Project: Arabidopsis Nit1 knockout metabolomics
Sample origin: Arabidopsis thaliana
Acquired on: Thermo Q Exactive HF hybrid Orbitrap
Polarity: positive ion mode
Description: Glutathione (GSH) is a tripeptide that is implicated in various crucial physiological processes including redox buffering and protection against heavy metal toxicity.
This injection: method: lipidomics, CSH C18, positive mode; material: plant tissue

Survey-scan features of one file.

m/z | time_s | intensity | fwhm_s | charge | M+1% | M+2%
214.0334 | 192 | 3.9e5 | 11 | - | - | -
385.3105 | 192 | 3.6e5 | 1 | - | - | -
639.3812 | 192 | 3.3e5 | 2 | - | - | -
150.6082 | 192 | 3.2e5 | 2 | - | - | -
828.4939 | 193 | 2.8e6 | 2 | 1 | 52 | -
833.4491 | 193 | 6.4e5 | 2 | - | - | -
281.1653 | 193 | 5.0e5 | 22 | - | - | -
951.5659 | 193 | 4.6e5 | 2 | - | - | -
814.5554 | 193 | 3.8e5 | 6 | - | - | -
666.4714 | 193 | 1.8e6 | 2 | 1 | 42 | -
214.0803 | 193 | 1.2e6 | 6 | - | - | -
131.1625 | 193 | 9.9e5 | 5 | - | - | -
688.4535 | 193 | 5.1e5 | 2 | - | - | -
301.1412 | 194 | 2.2e6 | 5 | - | - | -
413.2667 | 194 | 1.3e6 | 5 | 1 | 26 | -
722.4764 | 194 | 1.2e6 | 2 | 1 | 45 | -
818.5304 | 194 | 5.8e5 | 3 | 1 | 53 | -
754.4658 | 194 | 4.4e5 | 2 | - | - | -
852.5376 | 194 | 3.5e5 | 3 | - | - | -
830.5550 | 194 | 2.6e6 | 3 | 1 | 46 | 12
436.3424 | 194 | 1.5e6 | 5 | 1 | 30 | -
975.5665 | 194 | 1.0e6 | 2 | - | - | -
565.4048 | 194 | 6.7e5 | 8 | 1 | 39 | -
410.7785 | 194 | 4.4e5 | 5 | 2 | 55 | -
801.4514 | 194 | 3.3e5 | 2 | - | - | -
806.4564 | 195 | 1.4e6 | 3 | 1 | 39 | -
800.4465 | 195 | 3.9e5 | 2 | - | - | -
181.1224 | 195 | 1.9e6 | 4 | - | - | -
190.6195 | 195 | 1.0e6 | 2 | - | - | -
1079.5638 | 195 | 7.8e5 | 2 | - | - | -
190.6251 | 195 | 6.8e5 | 2 | - | - | -
190.8704 | 195 | 4.7e5 | 2 | - | - | -
1080.2325 | 195 | 4.2e5 | 1 | - | - | -
812.5012 | 195 | 3.5e5 | 2 | - | - | -
813.5128 | 195 | 3.8e6 | 5 | 1 | 54 | -
812.5444 | 195 | 2.1e6 | 7 | 1 | 38 | -
829.5088 | 195 | 1.4e6 | 3 | 1 | 55 | 18
1077.2436 | 195 | 1.0e6 | 2 | 3 | 147 | -
527.3377 | 195 | 1.0e6 | 5 | 1 | 31 | -
786.5282 | 195 | 9.2e5 | 2 | 1 | 43 | -
781.4644 | 195 | 4.5e5 | 5 | 2 | 102 | -
489.3136 | 196 | 1.7e6 | 2 | - | - | -
298.3106 | 196 | 3.1e5 | 3 | - | - | -
824.5530 | 196 | 3.3e6 | 3 | 1 | 56 | 16
611.4678 | 196 | 2.6e6 | 3 | 1 | 44 | 13
808.5586 | 196 | 2.5e6 | 3 | 1 | 56 | 13
285.2791 | 196 | 1.8e6 | 2 | - | - | -
737.1009 | 196 | 1.5e6 | 2 | - | - | -
773.5201 | 196 | 1.3e6 | 3 | 1 | 58 | -
431.3887 | 196 | 1.1e6 | 2 | - | - | -
791.5503 | 196 | 8.3e5 | 2 | 1 | 48 | -
770.4973 | 196 | 7.4e5 | 3 | 1 | 48 | -
580.3803 | 196 | 5.8e5 | 2 | - | - | -
393.2786 | 196 | 5.0e5 | 3 | - | - | -
822.5632 | 196 | 4.6e5 | 4 | - | - | -
744.4827 | 196 | 3.8e5 | 4 | - | - | -
182.1260 | 196 | 3.8e5 | 4 | - | - | -
557.4436 | 197 | 2.7e6 | 2 | 2 | 65 | -
660.4610 | 197 | 1.4e6 | 2 | 1 | 36 | -
365.3238 | 197 | 1.3e6 | 3 | - | - | -
682.4669 | 197 | 1.2e6 | 2 | - | - | -
752.4869 | 197 | 7.2e5 | 2 | - | - | -
754.5008 | 197 | 6.5e5 | 2 | - | - | -
150.3536 | 197 | 4.2e5 | 3 | - | - | -
776.5087 | 197 | 2.8e6 | 2 | 1 | 48 | 21
623.4079 | 197 | 2.4e6 | 2 | 1 | 41 | -
140.0684 | 197 | 1.6e6 | 2 | - | - | -
156.1133 | 197 | 9.1e5 | 92 | - | - | -
856.5717 | 197 | 9.0e5 | 4 | - | - | -
820.5497 | 197 | 7.7e5 | 9 | 1 | 51 | -
970.6102 | 197 | 7.7e5 | 3 | 1 | 62 | -
471.3813 | 197 | 7.2e5 | 2 | - | - | -
801.5774 | 197 | 7.1e5 | 3 | 1 | 50 | -
815.5201 | 197 | 6.1e5 | 5 | - | - | -
981.7163 | 197 | 5.3e5 | 2 | - | - | -
848.5803 | 197 | 5.3e5 | 7 | - | - | -
209.0811 | 197 | 5.0e5 | 4 | - | - | -
284.2951 | 197 | 4.9e5 | 3 | - | - | -
549.3196 | 197 | 4.7e5 | 3 | - | - | -
1055.5873 | 197 | 3.7e5 | 1 | - | - | -
747.5942 | 197 | 3.6e5 | 3 | - | - | -
447.3477 | 197 | 3.4e5 | 3 | - | - | -
806.5395 | 198 | 1.7e6 | 3 | 1 | 47 | -
787.4954 | 198 | 1.5e6 | 3 | - | - | -
335.2587 | 198 | 1.3e6 | 2 | - | - | -
810.4907 | 198 | 1.3e6 | 2 | - | - | -
790.5589 | 198 | 1.2e6 | 2 | - | - | -
304.2639 | 198 | 9.3e5 | 2 | - | - | -
770.5352 | 198 | 5.4e5 | 3 | 1 | 76 | -
627.4628 | 198 | 3.5e5 | 2 | - | - | -
567.4206 | 198 | 2.6e6 | 2 | 1 | 41 | 11
758.4739 | 198 | 2.1e6 | 2 | 1 | 62 | 19
798.5661 | 198 | 1.0e6 | 3 | 1 | 55 | -
804.5414 | 198 | 4.0e5 | 2 | 1 | 61 | -
706.5029 | 198 | 3.4e5 | 3 | - | - | -
336.3265 | 198 | 3.0e6 | 2 | 1 | 22 | -
1066.2374 | 198 | 2.0e6 | 2 | 3 | 217 | -
1072.5811 | 198 | 1.3e6 | 2 | - | - | -
449.2860 | 198 | 6.7e5 | 2 | - | - | -
427.7814 | 198 | 5.8e5 | 2 | 2 | 48 | -
262.2532 | 198 | 5.0e5 | 2 | - | - | -
857.5741 | 198 | 4.2e5 | 3 | - | - | -
256.2276 | 198 | 3.4e5 | 2 | - | - | -
419.2948 | 199 | 5.8e5 | 2 | - | - | -
756.4821 | 199 | 5.2e5 | 2 | - | - | -
568.3802 | 199 | 4.6e5 | 2 | - | - | -
817.4723 | 199 | 2.2e6 | 2 | 1 | 44 | 16
353.2479 | 199 | 5.7e5 | 2 | 1 | 20 | -
214.0803 | 200 | 1.2e6 | 8 | - | - | -
441.7967 | 200 | 6.0e5 | 2 | 2 | 53 | -
628.1957 | 200 | 1.0e6 | 2 | 1 | 64 | 44
214.1090 | 200 | 3.7e5 | 7 | - | - | -
324.2173 | 201 | 3.4e6 | 8 | 1 | 20 | -
214.1021 | 201 | 1.2e6 | 69 | - | - | -
788.5448 | 201 | 9.2e5 | 3 | - | - | -
815.5271 | 201 | 4.4e5 | 4 | 1 | 63 | -
730.4663 | 201 | 4.0e5 | 2 | - | - | -
259.1477 | 201 | 3.1e5 | 8 | - | - | -
882.5870 | 201 | 3.1e5 | 4 | - | - | -
664.4561 | 201 | 5.6e5 | 2 | 1 | 39 | -
214.0342 | 201 | 3.2e5 | 6 | - | - | -
312.3265 | 202 | 4.4e5 | 2 | - | - | -
1007.5553 | 202 | 3.1e5 | 3 | 1 | 57 | -
814.5204 | 202 | 7.0e5 | 3 | - | - | -
214.1455 | 202 | 3.4e5 | 5 | - | - | -
401.3420 | 203 | 6.0e5 | 2 | 1 | 27 | -
226.9515 | 203 | 3.5e5 | 7 | - | - | -
507.3663 | 203 | 3.9e5 | 3 | 1 | 28 | -
813.5142 | 203 | 8.3e5 | 3 | - | - | -
302.1448 | 203 | 8.0e5 | 7 | 1 | 15 | -
420.7734 | 203 | 3.5e5 | 3 | 2 | 49 | -
652.4795 | 204 | 1.3e6 | 2 | 1 | 34 | -
789.5467 | 204 | 8.1e5 | 5 | 1 | 24 | -
799.5683 | 204 | 7.7e5 | 4 | 1 | 26 | -
657.4347 | 204 | 7.1e5 | 2 | - | - | -
820.5479 | 204 | 4.8e5 | 7 | 1 | 40 | -
703.5091 | 204 | 4.2e5 | 2 | 2 | 55 | -
686.4766 | 204 | 3.8e5 | 2 | 1 | 46 | -
680.5115 | 204 | 3.6e5 | 1 | - | - | -
765.4557 | 204 | 1.8e6 | 3 | 1 | 49 | 12
814.5597 | 204 | 7.2e5 | 4 | 1 | 54 | -
840.5397 | 204 | 6.2e5 | 3 | 1 | 45 | -
584.4206 | 204 | 6.2e5 | 3 | - | - | -
760.5007 | 204 | 6.0e5 | 3 | 1 | 56 | -
746.4985 | 204 | 5.5e5 | 2 | 1 | 43 | -
681.4938 | 204 | 4.4e5 | 2 | 2 | 45 | -
583.4154 | 205 | 7.7e5 | 4 | - | - | -
776.5086 | 205 | 4.5e5 | 2 | 1 | 52 | -
830.5104 | 205 | 1.0e6 | 2 | 1 | 54 | -
846.5133 | 205 | 6.2e5 | 2 | 1 | 54 | -
851.4699 | 205 | 5.4e5 | 2 | - | - | -
659.4823 | 205 | 4.9e5 | 2 | - | - | -
772.5498 | 206 | 3.6e6 | 2 | 1 | 46 | 13
794.5317 | 206 | 7.7e5 | 4 | - | - | -
582.4063 | 206 | 6.5e5 | 5 | - | - | -
637.4680 | 206 | 5.8e5 | 1 | 2 | 55 | -
796.5496 | 206 | 3.2e6 | 3 | 1 | 62 | -
587.4672 | 206 | 2.9e6 | 2 | 1 | 40 | -
730.4672 | 206 | 1.3e6 | 2 | - | - | -
678.4942 | 206 | 1.2e6 | 3 | 1 | 40 | -
767.5305 | 206 | 1.1e6 | 2 | - | - | -
822.5659 | 206 | 9.7e5 | 7 | 1 | 42 | -
411.7863 | 206 | 5.6e5 | 5 | - | - | -
335.2585 | 206 | 5.2e5 | 3 | - | - | -
850.5959 | 206 | 4.8e5 | 2 | - | - | -
495.3615 | 206 | 4.6e5 | 2 | - | - | -
142.0778 | 206 | 4.5e5 | 2 | - | - | -
403.3000 | 206 | 3.9e5 | 2 | - | - | -
285.2216 | 206 | 3.8e5 | 3 | - | - | -
627.4044 | 206 | 3.6e5 | 2 | - | - | -
345.2581 | 207 | 3.5e6 | 2 | 1 | 35 | -
137.8570 | 207 | 3.2e6 | 2 | - | - | -
307.2423 | 207 | 3.0e6 | 2 | 1 | 24 | -
549.4108 | 207 | 2.5e6 | 2 | 1 | 49 | -
167.0340 | 207 | 2.4e6 | 3 | - | - | -
591.9198 | 207 | 2.4e6 | 2 | - | - | -
788.5448 | 207 | 2.1e6 | 2 | - | - | -
429.3157 | 207 | 2.0e6 | 2 | 1 | 43 | -
138.1043 | 207 | 1.9e6 | 2 | - | - | -
605.4789 | 207 | 1.8e6 | 2 | - | - | -
175.1483 | 207 | 1.5e6 | 2 | - | - | -
209.0810 | 207 | 1.4e6 | 3 | - | - | -
471.3626 | 207 | 1.3e6 | 2 | 1 | 36 | -
138.1078 | 207 | 1.3e6 | 2 | - | - | -
1119.8552 | 207 | 1.3e6 | 2 | 1 | 65 | -
121.0286 | 207 | 1.2e6 | 2 | - | - | -
128.0621 | 207 | 1.1e6 | 2 | - | - | -
191.0704 | 207 | 1.1e6 | 3 | - | - | -
145.1013 | 207 | 1.0e6 | 2 | - | - | -
333.2578 | 207 | 8.6e5 | 2 | - | - | -
267.2109 | 207 | 8.6e5 | 2 | - | - | -
141.0699 | 207 | 7.8e5 | 3 | - | - | -
321.2580 | 207 | 7.8e5 | 3 | - | - | -
411.3049 | 207 | 7.5e5 | 2 | - | - | -
377.2842 | 207 | 7.5e5 | 6 | - | - | -
133.1012 | 207 | 6.4e5 | 2 | - | - | -
135.1169 | 207 | 6.3e5 | 2 | - | - | -
201.1639 | 207 | 6.2e5 | 2 | - | - | -
219.1745 | 207 | 6.2e5 | 2 | - | - | -
193.1588 | 207 | 5.8e5 | 3 | - | - | -
165.0701 | 207 | 5.4e5 | 2 | - | - | -
157.1014 | 207 | 5.1e5 | 2 | - | - | -
349.2530 | 207 | 4.9e5 | 2 | - | - | -
143.0857 | 207 | 4.6e5 | 2 | - | - | -
487.3579 | 207 | 3.9e5 | 2 | - | - | -
138.3553 | 207 | 3.6e5 | 2 | - | - | -
197.1327 | 207 | 3.3e5 | 2 | - | - | -
627.4772 | 207 | 1.4e6 | 3 | 1 | 45 | -
261.1487 | 207 | 1.1e6 | 2 | - | - | -
464.3738 | 207 | 7.0e5 | 3 | - | - | -
492.4048 | 208 | 2.5e6 | 3 | 1 | 29 | -
875.6309 | 208 | 1.7e6 | 2 | 2 | 143 | -
435.3218 | 208 | 9.4e5 | 3 | 1 | 34 | -
593.4426 | 208 | 9.1e5 | 1 | 2 | 48 | -
595.4161 | 208 | 4.3e5 | 3 | - | - | -
770.5334 | 208 | 3.6e6 | 3 | 1 | 45 | -
785.4821 | 208 | 1.2e6 | 1 | - | - | -
792.5190 | 208 | 8.9e5 | 3 | - | - | -
424.7941 | 208 | 6.3e5 | 4 | 2 | 44 | -
953.5814 | 208 | 5.1e5 | 4 | 1 | 33 | -
644.4295 | 208 | 4.8e5 | 2 | - | - | -
780.5208 | 208 | 4.3e5 | 4 | - | - | -
1160.8489 | 208 | 3.9e5 | 3 | - | - | -
131.1625 | 208 | 1.2e6 | 15 | - | - | -
813.5123 | 208 | 9.4e5 | 1 | - | - | -
724.4918 | 208 | 6.7e5 | 2 | - | - | -
787.4971 | 208 | 6.5e5 | 1 | - | - | -
571.9326 | 208 | 6.3e5 | 1 | - | - | -
259.1478 | 208 | 3.2e5 | 5 | - | - | -
798.5635 | 209 | 2.3e6 | 3 | 1 | 45 | -
458.4207 | 209 | 1.7e6 | 2 | 1 | 31 | -
259.1907 | 209 | 1.3e6 | 2 | - | - | -
883.4620 | 209 | 7.5e5 | 2 | 1 | 65 | -
877.4854 | 209 | 5.0e5 | 3 | - | - | -
129.0552 | 209 | 4.2e5 | 2 | - | - | -
615.4966 | 209 | 3.9e5 | 2 | - | - | -
456.3693 | 209 | 3.2e5 | 2 | - | - | -
230.1405 | 209 | 3.2e5 | 16 | - | - | -
861.4803 | 209 | 3.8e6 | 3 | 1 | 53 | 21
848.5807 | 209 | 8.8e5 | 6 | 1 | 65 | -
762.5168 | 209 | 8.6e5 | 2 | - | - | -
614.4932 | 209 | 5.4e5 | 2 | - | - | -
214.3782 | 209 | 3.3e5 | 2 | - | - | -
214.0320 | 209 | 3.2e5 | 4 | - | - | -
855.5031 | 210 | 2.8e6 | 2 | - | - | -
782.5414 | 210 | 1.8e6 | 3 | - | - | -
712.4923 | 210 | 1.1e6 | 2 | 1 | 51 | -
754.5024 | 210 | 9.0e5 | 3 | 1 | 47 | -
884.5557 | 210 | 7.3e5 | 2 | 1 | 51 | -
214.1272 | 210 | 7.1e5 | 2 | - | - | -
214.1056 | 210 | 5.6e5 | 30 | - | - | -
613.4827 | 210 | 4.8e5 | 1 | - | - | -
214.1337 | 210 | 4.7e5 | 2 | - | - | -
441.7966 | 210 | 4.3e5 | 3 | - | - | -
730.5030 | 210 | 4.1e5 | 2 | - | - | -
141.0006 | 210 | 3.8e6 | 18 | - | - | -
214.0778 | 210 | 1.2e6 | 35 | - | - | -
217.0888 | 210 | 9.4e5 | 38 | - | - | -
746.4978 | 210 | 7.8e5 | 4 | - | - | -
219.0478 | 210 | 7.5e5 | 6 | - | - | -
159.0305 | 210 | 7.4e5 | 6 | - | - | -
160.0230 | 210 | 5.2e5 | 6 | - | - | -
527.4035 | 210 | 4.7e5 | 2 | 2 | 70 | -
214.1450 | 210 | 3.2e5 | 6 | - | - | -
298.3107 | 211 | 1.6e6 | 2 | - | - | -
383.3312 | 211 | 9.1e5 | 2 | - | - | -
216.0948 | 211 | 8.5e5 | 35 | - | - | -
206.0896 | 211 | 7.7e5 | 54 | - | - | -
408.7735 | 211 | 6.5e5 | 3 | - | - | -
461.3993 | 211 | 5.6e5 | 2 | - | - | -
188.0550 | 211 | 5.4e5 | 16 | - | - | -
447.3263 | 211 | 5.4e5 | 2 | 1 | 16 | -
630.5101 | 211 | 4.3e5 | 2 | - | - | -
557.4208 | 211 | 3.3e6 | 2 | 1 | 37 | 5
593.4573 | 211 | 3.2e6 | 3 | 1 | 41 | -
764.5320 | 211 | 2.4e6 | 2 | 1 | 48 | 13
335.2584 | 211 | 2.1e6 | 2 | 1 | 26 | -
337.2740 | 211 | 2.1e6 | 2 | 1 | 23 | -
783.5662 | 211 | 1.8e6 | 2 | 1 | 46 | -
306.2793 | 211 | 1.7e6 | 2 | 1 | 14 | -
765.4715 | 211 | 1.7e6 | 2 | 1 | 51 | -
774.5647 | 211 | 1.4e6 | 5 | 1 | 47 | 7
720.4978 | 211 | 1.1e6 | 2 | 1 | 54 | -
307.2272 | 211 | 6.5e5 | 2 | - | - | -
427.7813 | 211 | 5.4e5 | 2 | - | - | -
763.5150 | 211 | 4.5e5 | 4 | - | - | -
816.5384 | 211 | 4.3e5 | 4 | 1 | 57 | -
505.3901 | 211 | 4.1e5 | 2 | - | - | -
688.5010 | 211 | 4.0e5 | 2 | - | - | -
441.3346 | 211 | 3.6e5 | 2 | 1 | 16 | -
832.5709 | 211 | 1.9e6 | 2 | 1 | 47 | -
304.2638 | 211 | 1.6e6 | 2 | 1 | 22 | -
787.4536 | 211 | 1.3e6 | 2 | 1 | 42 | -
755.5358 | 211 | 9.7e5 | 2 | 1 | 52 | -
794.5350 | 211 | 9.4e5 | 2 | 1 | 54 | -
824.5803 | 211 | 3.6e5 | 4 | - | - | -
312.3264 | 212 | 8.0e5 | 2 | - | - | -
800.5803 | 212 | 6.5e5 | 4 | 1 | 37 | -
757.4294 | 212 | 5.7e5 | 2 | 1 | 37 | -
809.4357 | 212 | 3.6e5 | 2 | - | - | -
813.5127 | 212 | 1.3e6 | 3 | 1 | 55 | 20
415.3575 | 212 | 1.2e6 | 3 | 1 | 30 | -
368.4254 | 212 | 1.1e6 | 3 | 1 | 30 | -
728.4873 | 212 | 6.6e5 | 3 | - | - | -
301.1411 | 213 | 2.6e6 | 3 | 1 | 19 | -
413.2665 | 213 | 2.2e6 | 2 | 1 | 25 | -
758.4969 | 213 | 5.2e5 | 2 | 1 | 53 | -
780.4816 | 213 | 4.2e5 | 3 | 1 | 50 | -
187.6234 | 214 | 1.6e6 | 2 | - | - | -
884.6019 | 214 | 1.2e6 | 3 | - | - | -
770.5330 | 214 | 1.2e6 | 2 | - | - | -
187.6288 | 214 | 1.0e6 | 2 | - | - | -
409.3791 | 214 | 9.4e5 | 2 | - | - | -
187.8742 | 214 | 7.0e5 | 3 | - | - | -
479.3738 | 214 | 6.8e5 | 2 | - | - | -
856.6059 | 214 | 5.8e5 | 2 | - | - | -
159.0112 | 214 | 5.0e5 | 21 | - | - | -
307.2270 | 214 | 3.2e6 | 2 | 1 | 18 | -
954.6156 | 214 | 3.2e6 | 2 | 1 | 53 | 18
231.6493 | 214 | 2.7e6 | 2 | - | - | -
567.4409 | 214 | 2.5e6 | 2 | 1 | 28 | -
231.8925 | 214 | 2.3e6 | 2 | - | - | -
947.5129 | 214 | 1.9e6 | 3 | 1 | 52 | 18
772.5488 | 214 | 1.9e6 | 2 | 1 | 39 | -
953.5968 | 214 | 1.7e6 | 1 | - | - | -
231.9001 | 214 | 1.3e6 | 2 | - | - | -
806.5369 | 214 | 1.2e6 | 2 | 1 | 60 | -
747.5032 | 214 | 1.2e6 | 2 | 1 | 45 | -
232.8804 | 214 | 1.1e6 | 3 | - | - | -
816.5402 | 214 | 9.7e5 | 3 | 1 | 60 | -
782.5337 | 214 | 8.7e5 | 3 | 1 | 58 | -
764.5293 | 214 | 5.9e5 | 1 | - | - | -
233.1314 | 214 | 5.9e5 | 3 | - | - | -
232.8880 | 214 | 5.6e5 | 3 | - | - | -
441.7963 | 214 | 5.5e5 | 2 | 2 | 58 | -
729.4938 | 214 | 5.0e5 | 4 | - | - | -
420.7733 | 214 | 4.3e5 | 3 | 2 | 65 | -
191.0705 | 214 | 4.0e5 | 4 | - | - | -
755.5041 | 214 | 4.0e5 | 1 | - | - | -
233.1385 | 214 | 3.4e5 | 2 | - | - | -
828.5382 | 214 | 1.0e6 | 3 | 1 | 56 | -
364.3578 | 215 | 1.7e6 | 2 | 1 | 31 | -
408.7732 | 215 | 9.4e5 | 3 | 2 | 48 | -
788.5446 | 215 | 8.8e5 | 2 | - | - | -
200.0739 | 215 | 7.6e5 | 41 | - | - | -
970.6119 | 215 | 3.4e5 | 3 | - | - | -
700.4926 | 216 | 3.5e5 | 2 | 1 | 47 | -
494.3844 | 216 | 3.4e5 | 3 | - | - | -
812.5050 | 216 | 1.0e6 | 2 | - | - | -
794.5338 | 217 | 8.9e5 | 2 | 1 | 31 | -
473.3187 | 217 | 8.5e5 | 2 | 1 | 37 | -
324.3264 | 217 | 3.3e5 | 2 | - | - | -
595.4728 | 217 | 3.7e6 | 3 | 1 | 39 | 9
774.5654 | 217 | 3.0e6 | 3 | 1 | 47 | 10
597.4134 | 217 | 2.1e6 | 3 | 1 | 43 | 8
592.4580 | 217 | 1.1e6 | 2 | 1 | 38 | -
395.3676 | 217 | 1.1e6 | 2 | 1 | 26 | -
567.4203 | 217 | 7.0e5 | 4 | - | - | -
1171.8373 | 217 | 4.2e5 | 2 | 1 | 63 | 42
756.5533 | 217 | 3.3e5 | 2 | 1 | 35 | -
812.5438 | 217 | 3.3e5 | 3 | 1 | 43 | -
789.4692 | 218 | 3.1e6 | 3 | 1 | 41 | 13
842.5553 | 218 | 8.8e5 | 4 | 1 | 46 | -
811.4558 | 218 | 7.6e5 | 3 | 1 | 44 | 9
385.3471 | 218 | 5.8e5 | 2 | 1 | 34 | -
187.0577 | 218 | 5.4e5 | 24 | 1 | 11 | -
463.3790 | 218 | 3.2e5 | 2 | - | - | -
378.7811 | 218 | 3.2e5 | 2 | - | - | -
163.1330 | 218 | 1.7e6 | 34 | - | - | -
845.5036 | 218 | 8.9e5 | 3 | 1 | 54 | 18
840.5447 | 218 | 7.3e5 | 3 | 1 | 53 | -
694.5030 | 218 | 6.9e5 | 3 | 1 | 40 | -
214.0742 | 218 | 6.2e5 | 21 | - | - | -
443.3503 | 218 | 4.2e5 | 3 | 1 | 30 | -
324.2173 | 218 | 3.5e6 | 16 | 1 | 22 | 2
708.4611 | 218 | 3.0e6 | 2 | 1 | 39 | 10
436.3425 | 218 | 2.7e6 | 5 | 1 | 29 | -
806.5083 | 218 | 2.3e6 | 2 | 1 | 47 | 14
420.7733 | 218 | 7.9e5 | 2 | 2 | 41 | -
730.4427 | 218 | 6.1e5 | 2 | - | - | -
533.3847 | 218 | 5.6e5 | 2 | - | - | -
817.5433 | 218 | 4.6e5 | 2 | - | - | -
301.1413 | 219 | 3.1e6 | 5 | 1 | 21 | -
828.5399 | 219 | 3.7e5 | 4 | - | - | -
308.2076 | 219 | 3.2e5 | 11 | - | - | -
401.3421 | 219 | 3.2e5 | 3 | - | - | -
413.2666 | 219 | 2.3e6 | 5 | 1 | 24 | 2
187.0618 | 219 | 7.8e5 | 40 | - | - | -
790.5543 | 219 | 5.8e5 | 4 | - | - | -
545.4572 | 220 | 2.3e6 | 2 | 1 | 41 | -
822.5142 | 220 | 2.0e6 | 2 | 1 | 40 | -
680.5108 | 220 | 1.3e6 | 2 | 1 | 44 | -
827.4693 | 220 | 1.2e6 | 2 | 1 | 45 | -
805.4875 | 220 | 8.6e5 | 2 | - | - | -
849.4516 | 220 | 5.2e5 | 2 | - | - | -
685.4660 | 220 | 5.1e5 | 2 | - | - | -
583.4367 | 220 | 5.0e5 | 3 | 1 | 37 | -
804.5400 | 220 | 4.5e5 | 2 | 1 | 59 | -
455.3502 | 220 | 1.1e6 | 3 | 1 | 29 | -
776.5242 | 220 | 1.0e6 | 3 | - | - | -
